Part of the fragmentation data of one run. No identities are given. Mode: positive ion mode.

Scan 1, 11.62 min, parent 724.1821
721.499	44
721.161	72
720.829	49
679.460	89
621.419	75
563.379	70
554.375	48
525.856	42
525.353	65
505.337	84
496.834	49
496.333	91
467.814	44
467.312	88
447.295	93
438.792	48
438.290	100
409.269	83
389.252	72
380.249	50
175.136	58
117.096	61

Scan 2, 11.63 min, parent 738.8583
736.741	65
723.485	75
679.460	79
665.445	60
621.415	61
549.364	56
518.345	61
505.336	64
496.331	73
491.319	69
489.323	97
467.312	95
460.305	87
447.295	83
438.289	84
433.278	62
431.282	80
409.271	70
402.261	67
389.253	65
175.138	57
117.096	100

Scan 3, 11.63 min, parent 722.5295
720.829	43
679.460	82
621.419	74
563.377	58
554.374	49
525.353	69
505.335	58
496.834	49
496.333	90
467.812	46
467.311	94
447.294	83
438.792	43
438.291	100
409.772	32
409.269	88
389.254	67
380.249	64
351.227	33
186.128	33
175.137	50
117.095	53

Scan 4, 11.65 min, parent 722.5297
679.461	88
621.420	72
563.377	60
554.374	52
525.854	37
525.353	67
505.337	74
496.834	48
496.331	90
467.812	51
467.311	94
447.295	93
438.791	50
438.289	100
409.269	83
389.254	68
380.249	61
371.244	35
351.228	39
186.128	35
175.137	44
117.096	52

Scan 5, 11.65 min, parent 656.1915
656.191	100
653.192	4
652.940	4
652.687	6
651.433	3
621.414	4
569.884	3
555.367	4
554.872	3
554.374	4
540.359	4
533.349	3
525.355	4
497.319	4
496.332	4
490.316	3
467.306	4
439.289	4
432.272	4
395.258	6
175.137	4
117.098	3

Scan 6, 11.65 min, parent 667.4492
667.449	100
621.415	6
583.392	5
577.378	5
563.370	5
555.365	5
554.374	9
533.356	5
525.356	7
496.333	6
489.319	4
482.314	5
475.305	6
467.310	11
461.288	5
438.794	5
438.288	7
409.274	7
380.246	6
226.957	5
175.136	5
117.097	5

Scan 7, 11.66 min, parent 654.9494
652.944	63
652.687	87
652.437	100
651.424	38
577.380	32
563.367	39
540.367	32
525.359	40
518.345	29
511.335	31
504.332	31
497.321	35
489.327	30
482.820	32
454.292	30
438.290	34
419.266	36
409.269	28
395.248	36
389.249	32
158.967	28
117.095	41

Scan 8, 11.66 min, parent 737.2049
723.489	75
679.460	74
665.445	75
621.422	56
547.362	62
518.346	65
505.336	58
496.332	81
489.323	99
467.309	84
460.303	100
447.294	80
438.290	83
433.279	73
431.283	76
409.270	79
402.261	79
389.254	66
380.248	62
375.238	60
175.137	64
117.096	75

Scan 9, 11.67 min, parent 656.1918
656.191	100
652.686	5
569.380	3
547.358	3
540.360	3
525.353	3
518.344	4
505.333	5
496.331	4
482.315	4
467.312	3
447.283	3
446.287	5
439.281	3
438.293	4
424.273	4
410.259	4
409.270	3
389.247	4
117.096	4
115.082	3
87.049	3

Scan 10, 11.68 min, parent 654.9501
652.936	67
652.689	100
652.431	97
563.369	55
554.366	48
540.359	54
533.347	57
525.344	46
518.344	47
505.326	59
496.332	73
482.316	53
468.309	49
467.310	48
454.285	48
447.292	58
439.276	59
424.268	49
417.263	58
402.257	45
380.253	50
177.119	54

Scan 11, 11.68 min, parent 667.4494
667.449	100
621.419	6
583.391	4
576.384	5
554.372	8
547.366	4
525.853	6
525.349	7
505.333	4
504.332	5
496.838	4
496.334	6
467.813	5
467.313	10
447.293	5
438.793	4
438.291	8
409.269	6
226.955	8
175.138	6
133.091	5
117.096	7

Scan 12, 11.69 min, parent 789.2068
789.208	100
740.508	4
740.179	3
737.502	3
725.838	3
725.503	3
679.457	3
563.381	3
562.370	3
533.349	4
505.337	4
504.835	3
504.328	5
496.331	3
475.311	3
467.308	3
447.295	4
446.286	4
438.290	4
417.269	4
117.096	5
99.085	3

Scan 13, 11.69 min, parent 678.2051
678.204	100
676.457	5
675.447	8
669.403	6
665.440	5
612.422	5
554.370	8
549.345	5
547.362	5
525.354	7
496.335	9
489.322	4
467.815	7
467.310	6
460.305	5
438.290	6
431.278	5
389.256	6
380.247	7
371.241	4
117.097	6
99.087	5

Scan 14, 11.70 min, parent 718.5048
714.979	43
679.462	71
621.420	77
563.374	76
554.374	42
525.353	60
505.336	91
496.835	34
496.332	74
467.311	85
447.293	100
438.791	32
438.290	87
409.771	32
409.269	69
389.252	74
380.247	58
331.211	33
233.178	40
175.137	58
117.096	83
99.086	40

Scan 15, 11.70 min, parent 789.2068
789.206	100
740.508	4
740.175	3
725.832	3
725.497	3
679.460	3
591.387	3
563.379	3
533.348	4
505.335	3
504.331	3
496.333	3
475.310	5
467.308	3
447.294	3
446.289	3
417.265	3
409.270	3
389.255	3
388.244	3
117.095	3
99.085	3

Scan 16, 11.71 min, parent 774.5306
774.531	100
767.509	5
755.186	4
737.506	4
726.505	5
726.168	8
725.831	13
725.500	14
598.401	4
540.361	4
511.337	4
496.329	4
482.319	4
467.309	4
453.295	4
447.293	4
438.291	6
424.275	4
409.268	4
395.255	4
175.136	4
117.096	5

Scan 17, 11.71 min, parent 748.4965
746.519	5
746.180	13
745.846	25
745.514	53
745.179	77
744.845	46
744.709	2
744.504	2
731.162	2
727.166	5
726.838	12
726.502	41
726.167	71
725.834	100
725.498	89
505.330	2
467.309	2
460.305	2
453.297	2
447.294	2
389.252	2
117.096	3

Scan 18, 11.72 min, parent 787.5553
753.497	69
740.844	95
740.507	98
740.176	85
679.457	90
621.415	80
563.380	67
562.368	79
533.347	86
505.334	65
504.327	93
475.313	84
467.310	80
447.295	75
446.288	72
438.289	70
417.268	59
409.268	69
388.246	80
175.138	76
157.127	82
117.096	100

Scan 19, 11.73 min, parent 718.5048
715.227	31
714.982	45
679.461	87
621.417	67
563.377	64
554.375	45
525.352	51
505.336	73
496.332	70
467.812	31
467.311	81
447.294	100
438.792	34
438.289	92
409.770	31
409.269	82
389.253	81
380.248	60
233.178	36
175.137	59
157.126	32
117.096	71

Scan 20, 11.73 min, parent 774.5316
774.532	100
755.185	3
737.500	4
726.167	9
725.835	12
725.500	10
679.458	3
621.418	3
511.335	4
496.335	4
482.319	4
467.313	5
453.296	4
447.296	3
438.290	6
424.276	5
419.265	3
409.270	3
395.252	3
389.250	3
175.137	4
117.096	4

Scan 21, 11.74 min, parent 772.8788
770.193	40
769.860	35
769.522	40
737.501	34
726.168	62
725.833	100
725.496	83
709.471	32
679.459	35
540.358	39
511.334	47
482.317	40
467.309	39
453.294	48
447.295	35
438.285	34
424.276	35
419.266	32
409.270	32
389.254	35
175.137	36
117.096	55

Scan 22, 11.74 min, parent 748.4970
748.495	2
746.857	2
746.516	5
746.186	14
745.850	34
745.757	2
745.515	66
745.181	100
745.030	2
744.845	63
744.503	3
737.506	2
731.487	2
730.809	2
727.174	4
726.835	12
726.501	30
726.168	64
725.834	93
725.499	79
725.384	2
175.138	2

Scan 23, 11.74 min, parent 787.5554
740.509	78
737.500	75
679.459	74
621.414	88
563.374	100
533.349	85
525.350	79
504.329	81
496.334	73
475.309	80
467.310	74
463.288	69
447.294	91
446.290	71
438.290	75
417.272	81
409.266	88
405.247	71
175.137	79
157.125	70
117.096	96
99.085	75

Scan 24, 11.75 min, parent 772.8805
769.524	30
767.514	35
737.501	32
726.169	62
725.833	100
725.498	92
621.415	30
540.357	40
511.337	54
496.329	39
482.315	53
467.309	43
453.294	36
447.292	31
438.292	41
424.275	34
409.272	30
395.254	33
380.246	38
175.137	39
117.096	44
99.085	37

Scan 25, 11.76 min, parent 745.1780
745.181	100
741.847	10
741.511	26
741.177	9
737.506	7
726.844	8
726.502	21
726.168	54
725.833	82
725.500	79
554.376	7
525.351	6
505.333	5
496.333	9
467.813	5
467.311	9
447.293	8
438.793	6
438.290	8
409.268	8
389.251	6
380.249	7

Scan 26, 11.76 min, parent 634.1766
634.178	100
632.404	4
631.401	9
631.173	3
630.932	5
630.680	3
533.348	4
525.351	3
511.332	3
490.316	3
489.314	3
475.309	3
467.304	3
431.288	3
409.263	3
402.265	3
362.930	3
333.200	3
226.955	24
158.968	8
133.090	3
90.983	5

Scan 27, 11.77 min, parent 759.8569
759.857	100
741.178	7
740.846	7
740.510	16
740.174	14
737.499	3
723.489	3
679.465	4
621.421	4
518.344	5
505.336	4
496.335	4
489.332	4
467.313	7
460.304	4
447.294	4
438.291	5
431.281	5
409.271	5
402.263	4
380.249	4
117.096	5

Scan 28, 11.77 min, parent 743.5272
741.847	5
741.512	13
741.177	33
740.844	67
740.509	100
740.175	68
737.501	3
726.502	3
726.169	10
725.833	21
725.499	19
679.464	2
621.418	2
554.367	2
505.337	2
496.331	3
467.310	3
447.294	2
438.288	3
409.268	2
380.251	2
117.095	2

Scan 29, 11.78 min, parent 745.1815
745.179	100
741.847	8
741.511	12
741.176	5
737.504	6
726.835	5
726.499	16
726.167	35
725.833	57
725.499	50
679.461	8
621.421	6
525.355	6
505.336	6
496.331	8
467.311	11
447.297	7
438.792	5
438.291	11
409.269	6
389.255	5
380.249	6

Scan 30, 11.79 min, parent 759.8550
759.857	100
740.843	8
740.512	13
740.171	10
679.458	4
621.416	3
554.371	4
547.368	5
496.332	6
489.323	5
467.311	4
460.301	6
447.295	4
438.290	4
433.279	4
431.281	5
409.267	3
402.264	4
389.254	3
373.241	3
175.135	3
117.096	4

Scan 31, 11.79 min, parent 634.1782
634.177	100
632.417	5
631.400	6
631.176	3
583.396	2
554.366	3
548.352	2
540.359	4
525.349	2
511.332	3
490.318	3
475.304	4
467.307	3
453.293	4
438.293	6
431.281	3
424.278	3
409.773	3
380.744	2
226.955	15
158.968	5
90.981	4

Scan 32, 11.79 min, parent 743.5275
741.846	4
741.510	13
741.178	33
740.843	72
740.509	100
740.175	69
737.503	4
726.503	3
726.168	13
725.834	24
725.499	25
679.462	4
621.422	3
525.352	4
505.333	3
496.332	5
467.308	5
447.295	5
438.291	4
409.268	4
389.252	4
117.096	4

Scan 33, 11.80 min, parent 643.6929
641.932	37
641.418	39
640.911	100
640.415	63
623.420	29
599.391	35
576.386	27
548.363	36
547.365	34
525.358	40
518.349	28
496.332	37
468.309	29
467.316	34
461.301	29
447.286	30
438.284	45
432.272	31
425.265	26
409.267	40
133.091	27
99.086	29

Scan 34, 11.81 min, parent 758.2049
755.853	50
755.520	92
755.185	100
754.851	88
740.510	61
740.175	61
737.502	52
679.466	53
621.421	58
525.352	53
489.320	62
467.313	53
460.304	67
438.289	80
433.277	49
431.282	64
409.269	61
402.260	58
389.252	47
233.177	48
175.136	55
117.096	72

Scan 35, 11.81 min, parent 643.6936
641.925	33
641.414	70
640.912	100
640.411	100
570.368	35
554.372	36
541.343	47
525.857	38
525.354	44
518.345	36
496.330	44
489.323	51
468.304	36
467.808	52
467.313	76
460.303	47
447.292	45
438.290	44
433.277	33
425.265	33
409.268	49
117.097	43

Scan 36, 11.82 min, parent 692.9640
692.965	100
689.710	11
689.460	12
681.457	6
679.464	6
606.396	5
577.383	5
525.352	8
497.326	8
482.312	6
475.310	5
468.300	8
467.309	5
447.297	6
419.263	5
417.266	5
410.263	5
409.266	9
226.957	6
175.137	10
117.095	9
89.066	5

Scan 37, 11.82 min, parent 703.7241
703.721	100
701.467	5
700.466	5
583.391	4
569.381	5
563.371	5
554.373	8
534.345	5
526.350	4
505.327	7
496.330	6
490.312	5
482.321	5
467.309	5
439.282	4
438.292	9
417.262	5
313.201	6
226.954	18
175.136	5
158.967	5
117.095	10

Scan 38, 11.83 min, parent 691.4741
691.464	55
689.711	39
689.458	100
689.211	72
688.959	56
621.423	37
612.415	29
606.405	27
583.893	27
505.330	27
496.331	31
475.306	26
467.311	40
447.293	28
446.287	29
438.290	33
431.289	26
409.264	27
389.244	28
175.135	26
157.127	35
117.097	27

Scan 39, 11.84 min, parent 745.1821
745.181	100
737.503	6
726.501	6
726.168	15
725.833	25
725.499	24
679.458	5
621.418	4
554.373	5
525.352	6
505.337	5
496.836	5
496.331	7
467.310	8
447.293	7
438.794	4
438.290	10
409.269	7
389.253	5
380.250	5
175.136	4
117.095	5

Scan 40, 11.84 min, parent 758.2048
755.520	58
755.185	55
754.849	54
737.501	64
723.483	60
679.458	57
549.361	54
547.367	47
525.354	79
518.349	78
505.333	50
496.333	64
489.322	55
467.310	71
460.306	100
447.294	74
438.289	87
433.279	58
431.282	82
409.271	54
175.137	72
117.095	63

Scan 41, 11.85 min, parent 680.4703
680.464	14
678.957	20
678.707	52
678.453	82
678.203	100
677.951	61
677.708	23
677.412	80
677.216	16
676.961	14
667.197	14
666.949	14
621.416	12
554.365	13
548.355	15
504.327	21
468.300	13
438.289	12
424.272	13
395.253	12
374.227	12
117.097	13

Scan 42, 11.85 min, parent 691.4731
691.467	52
689.709	34
689.458	84
689.210	100
688.958	63
641.435	33
621.415	39
584.390	35
562.373	38
526.346	46
519.333	47
497.321	38
496.331	33
489.322	32
482.312	37
475.303	37
467.810	34
467.311	36
438.290	32
175.137	34
133.092	35
117.096	55

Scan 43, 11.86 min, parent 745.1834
745.183	100
737.503	7
726.169	10
725.836	16
725.501	16
679.463	6
621.421	5
583.397	4
563.380	5
554.376	6
525.856	4
525.355	6
505.337	4
496.333	8
467.814	4
467.312	9
447.295	7
438.290	7
409.272	7
389.255	6
380.249	5
117.096	5

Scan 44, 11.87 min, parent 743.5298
741.179	31
740.845	63
740.511	100
740.179	69
737.503	27
726.172	25
725.836	39
725.500	42
679.463	25
621.421	18
563.377	18
554.376	24
525.352	20
505.336	23
496.333	25
467.312	31
447.295	27
438.291	24
409.271	22
389.255	19
380.248	18
117.096	21

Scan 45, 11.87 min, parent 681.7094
681.711	100
679.461	6
678.945	3
678.711	5
678.456	14
678.211	10
667.440	4
606.402	4
569.373	3
548.358	6
540.365	4
519.338	4
504.327	4
496.332	3
490.312	4
453.302	4
439.286	5
424.275	5
417.267	4
410.259	3
133.090	3
117.096	5

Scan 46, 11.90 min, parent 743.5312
741.177	38
740.846	65
740.510	100
740.178	68
737.504	48
725.835	40
725.499	51
679.462	45
621.424	35
563.380	32
554.376	30
525.355	46
505.336	37
496.834	28
496.333	49
467.312	48
447.295	38
438.291	47
409.270	41
389.256	33
380.249	36
175.137	28

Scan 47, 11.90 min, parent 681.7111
681.710	100
679.460	6
678.962	4
678.705	4
678.448	6
678.423	6
678.205	6
667.442	3
540.359	3
533.355	4
526.344	3
525.356	6
504.328	6
496.339	4
482.315	3
475.317	4
468.312	3
453.294	4
447.292	4
446.290	4
175.138	4
117.096	4

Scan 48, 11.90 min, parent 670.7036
670.703	100
667.955	9
667.766	4
667.700	17
667.447	17
667.197	24
656.458	4
591.392	4
562.371	6
548.352	4
541.352	4
533.361	4
511.836	4
496.336	4
468.305	4
447.297	5
446.291	4
438.287	4
431.281	4
395.256	4
226.957	4
133.089	4

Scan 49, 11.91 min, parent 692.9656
692.967	100
689.447	5
681.468	7
679.462	8
621.418	6
583.399	6
554.372	11
548.357	6
525.361	12
496.329	8
489.321	6
475.305	6
467.811	6
467.305	9
447.294	7
431.283	5
424.272	6
417.266	7
409.271	8
380.250	5
175.138	7
117.096	6

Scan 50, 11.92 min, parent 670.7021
670.703	100
667.702	10
667.450	17
667.200	10
656.448	4
656.194	3
606.405	3
591.391	4
577.376	4
569.381	3
562.371	4
519.334	3
511.335	4
504.330	4
496.332	3
482.314	4
475.301	3
468.300	4
467.309	3
446.287	3
410.268	5
388.249	4

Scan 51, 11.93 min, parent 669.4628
667.953	21
667.702	43
667.451	75
667.199	87
667.110	16
666.948	82
666.710	60
666.460	88
666.210	100
665.958	71
656.197	14
620.410	17
563.375	14
533.357	16
497.323	14
446.286	17
438.293	17
417.272	15
226.955	34
175.137	18
117.096	22
87.050	17

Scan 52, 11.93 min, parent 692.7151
692.715	100
690.133	4
689.451	5
679.457	4
643.417	4
621.420	5
607.389	4
583.395	4
563.373	4
525.355	5
496.328	8
489.328	5
467.311	6
460.307	5
446.290	5
439.291	4
438.294	7
409.266	6
380.243	4
351.229	5
175.136	5
117.096	6

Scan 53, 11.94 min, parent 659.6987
659.697	100
657.443	5
657.199	6
656.940	11
656.693	22
656.444	38
656.192	45
655.939	6
645.432	4
645.186	7
644.929	4
577.385	4
540.359	4
511.337	4
496.334	5
475.307	5
467.309	7
447.296	5
438.287	4
424.272	4
409.274	4
117.097	4

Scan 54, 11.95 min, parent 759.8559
759.857	100
737.504	3
679.460	3
665.445	3
554.372	3
547.364	3
525.351	4
518.345	3
505.338	3
496.330	4
489.325	4
467.312	5
460.303	5
447.293	4
438.291	5
431.283	5
409.269	4
402.263	3
389.253	3
373.240	3
175.137	3
117.096	4

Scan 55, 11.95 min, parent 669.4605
667.706	27
667.446	57
667.201	69
666.952	74
666.710	69
666.457	100
666.207	82
665.958	50
562.368	15
555.365	16
547.356	19
505.331	15
504.328	17
496.829	18
490.313	15
482.318	18
475.306	17
461.290	14
446.287	24
417.269	28
226.954	44
117.095	17

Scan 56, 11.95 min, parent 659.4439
659.446	100
657.446	4
656.942	7
656.693	15
656.445	37
656.193	39
655.941	20
645.186	4
644.934	4
641.432	4
583.404	6
526.350	5
525.354	5
496.336	3
468.800	4
467.315	5
453.298	4
417.269	4
409.268	5
395.254	4
389.256	4
117.096	4

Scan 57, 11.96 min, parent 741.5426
737.503	84
679.458	69
621.421	65
583.397	38
563.377	47
554.374	64
525.854	47
525.353	84
505.336	66
496.834	54
496.333	99
467.813	52
467.311	98
447.294	83
438.792	52
438.291	100
409.771	44
409.269	100
389.253	57
380.250	57
175.137	43
117.096	53

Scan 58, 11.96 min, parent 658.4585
656.938	20
656.693	49
656.442	74
656.191	100
655.940	53
645.188	8
621.424	7
583.392	8
569.378	7
525.348	7
504.328	8
497.327	8
496.326	10
467.311	8
460.306	8
447.294	10
438.292	8
424.272	11
409.275	8
388.239	8
226.955	9
216.928	10

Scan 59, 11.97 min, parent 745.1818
745.182	100
737.504	7
679.463	5
621.420	4
583.396	3
563.378	5
554.879	3
554.376	4
525.857	3
525.353	6
505.335	4
496.835	4
496.333	8
467.813	4
467.311	8
447.296	7
438.793	4
438.292	8
409.270	7
389.253	5
380.249	5
117.096	4

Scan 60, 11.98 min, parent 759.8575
759.858	100
737.502	3
723.490	3
679.460	3
563.379	3
547.368	3
525.354	3
518.345	4
505.338	3
496.331	4
489.323	4
467.814	3
467.311	4
460.304	4
447.293	3
438.291	5
433.281	3
431.281	5
409.269	5
402.261	3
186.128	3
117.096	4

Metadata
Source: Mus musculus
Acquired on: impact
Preparation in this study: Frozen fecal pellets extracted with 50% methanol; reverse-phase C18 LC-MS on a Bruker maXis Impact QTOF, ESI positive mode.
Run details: latitude and longitude as deposited: 32.84 N, 117.26 W; infection phase: post; method: LC-MS C18 positive ESI, maXis Impact; time: day 7 post-infection; health: healthy; extract: 50% methanol; treatment: uninfected control; material: feces
